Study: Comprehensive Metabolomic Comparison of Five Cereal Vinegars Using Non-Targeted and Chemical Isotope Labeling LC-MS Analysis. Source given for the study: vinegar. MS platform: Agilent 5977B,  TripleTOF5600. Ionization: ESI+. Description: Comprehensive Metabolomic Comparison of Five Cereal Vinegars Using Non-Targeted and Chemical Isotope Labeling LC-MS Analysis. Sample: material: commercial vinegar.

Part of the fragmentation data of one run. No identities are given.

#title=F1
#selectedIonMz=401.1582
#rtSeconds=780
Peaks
86.0982: 100, 132.1000: 19, 146.0593: 29, 157.0940: 19, 170.0623: 23
176.0606: 20, 203.0807: 25, 208.0534: 51, 217.0731: 19, 225.1168: 51
229.0771: 27, 245.1849: 20, 267.1048: 31, 315.0960: 27, 330.0996: 27
330.1191: 32, 338.2142: 19, 339.1596: 19, 356.2224: 38, 383.1147: 25
383.1570: 37, 401.1618: 48
END

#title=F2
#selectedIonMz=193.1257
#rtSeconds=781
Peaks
72.9359: 5, 77.0430: 15, 79.0572: 10, 91.0567: 100, 94.0454: 16
104.0608: 8, 107.0544: 23, 121.0727: 12, 133.0953: 45, 135.0933: 35
136.0975: 10, 164.0995: 28
END

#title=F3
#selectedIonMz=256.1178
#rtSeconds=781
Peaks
95.0458: 7, 110.0273: 5, 115.0529: 25, 116.0633: 10, 122.0348: 12
129.0785: 5, 137.0578: 55, 138.0621: 63, 143.0733: 18, 144.0832: 44
150.0258: 9, 154.0659: 36, 168.0855: 5, 179.0632: 9, 180.0822: 28
192.0721: 13, 193.0896: 49, 206.0964: 13, 208.1132: 100, 209.1048: 10
209.1242: 45, 238.0751: 7
END

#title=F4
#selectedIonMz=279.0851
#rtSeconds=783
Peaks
65.0416: 4, 77.0415: 3, 93.0358: 6, 121.0300: 10, 139.0853: 4
147.0471: 2, 149.0234: 100, 167.0809: 21, 177.0589: 2, 189.0537: 5
201.0464: 12, 235.0527: 3, 264.0679: 2, 279.0823: 11
END

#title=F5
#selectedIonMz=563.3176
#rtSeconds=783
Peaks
86.0996: 26, 194.0814: 33, 214.1163: 66, 215.1320: 29, 257.1620: 82
263.1407: 32, 279.1870: 28, 285.1521: 100, 291.1536: 19, 299.1740: 64
318.1166: 20, 332.1448: 21, 359.1782: 21, 370.2556: 33, 398.2325: 39
416.1628: 17, 464.2477: 24, 466.2278: 18, 545.1807: 26, 545.2017: 20
545.2820: 69, 563.3245: 94
END

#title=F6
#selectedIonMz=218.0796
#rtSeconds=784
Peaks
56.9699: 4, 70.0683: 4, 84.0466: 37, 84.0825: 56, 104.0472: 10
106.0709: 21, 106.9908: 16, 128.1109: 6, 129.0663: 17, 130.0695: 43
134.9831: 18, 146.0754: 12, 156.0971: 50, 157.0816: 6, 164.1017: 26
176.0758: 27, 182.1208: 20, 200.1278: 100
END

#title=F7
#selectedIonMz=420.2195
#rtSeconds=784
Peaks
70.0670: 14, 72.0859: 3, 86.0964: 12, 96.0447: 10, 116.0720: 7
149.0244: 4, 154.1570: 3, 182.1508: 16, 209.1288: 11, 210.1532: 5
219.0639: 8, 231.0597: 6, 255.1341: 6, 277.1874: 100, 305.1844: 15
323.2011: 4, 325.2144: 9, 335.1479: 3, 402.1383: 7, 402.1687: 7
402.1920: 3, 402.2153: 7
END

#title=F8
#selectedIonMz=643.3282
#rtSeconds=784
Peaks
183.1134: 28, 197.1315: 21, 199.0758: 25, 213.1226: 17, 217.0759: 26
225.1169: 18, 239.1671: 18, 287.1124: 20, 296.1679: 31, 327.1508: 21
348.1760: 50, 383.1834: 43, 383.2014: 17, 385.2290: 17, 431.0908: 25
455.1384: 19, 455.1700: 44, 494.2372: 23, 510.2732: 20, 510.2998: 37
597.1188: 22, 625.2905: 100
END

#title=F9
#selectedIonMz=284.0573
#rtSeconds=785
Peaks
55.9367: 6, 70.9588: 5, 72.9386: 10, 82.9600: 8, 112.9666: 5
120.9711: 3, 126.9832: 23, 140.9998: 4, 150.9838: 5, 164.1192: 4
168.9946: 34, 174.9847: 13, 176.9964: 7, 177.0057: 3, 181.0255: 4
187.0069: 4, 192.9928: 5, 197.0226: 4, 207.0144: 8, 223.0055: 4
225.0202: 100, 243.0310: 49
END

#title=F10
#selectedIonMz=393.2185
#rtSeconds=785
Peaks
108.0196: 5, 110.0358: 7, 123.0434: 7, 147.0403: 7, 149.0240: 13
151.0363: 38, 153.0542: 7, 163.0383: 4, 177.0583: 13, 178.0606: 22
196.0683: 9, 196.0910: 12, 197.0394: 6, 197.0896: 5, 212.0609: 4
227.0437: 5, 249.1652: 5, 250.1624: 6, 295.1588: 13, 296.1610: 27
375.1743: 4, 393.2192: 100
END

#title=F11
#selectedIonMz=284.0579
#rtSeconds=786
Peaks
55.9374: 7, 56.9447: 7, 70.9589: 4, 72.9372: 14, 110.9511: 5
120.9734: 7, 126.9843: 24, 138.9869: 7, 146.9877: 5, 150.9854: 10
152.9966: 7, 168.9925: 32, 174.9840: 13, 176.9981: 11, 178.1064: 4
179.0128: 5, 180.9959: 4, 181.0270: 4, 207.0076: 15, 223.0042: 5
225.0211: 100, 243.0285: 39
END

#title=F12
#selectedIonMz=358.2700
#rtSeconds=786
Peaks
69.0720: 5, 86.0977: 100, 115.0451: 2, 132.0986: 3, 171.1830: 3
199.1798: 74, 227.1745: 27, 245.1867: 27, 294.1442: 4, 341.1016: 3
END
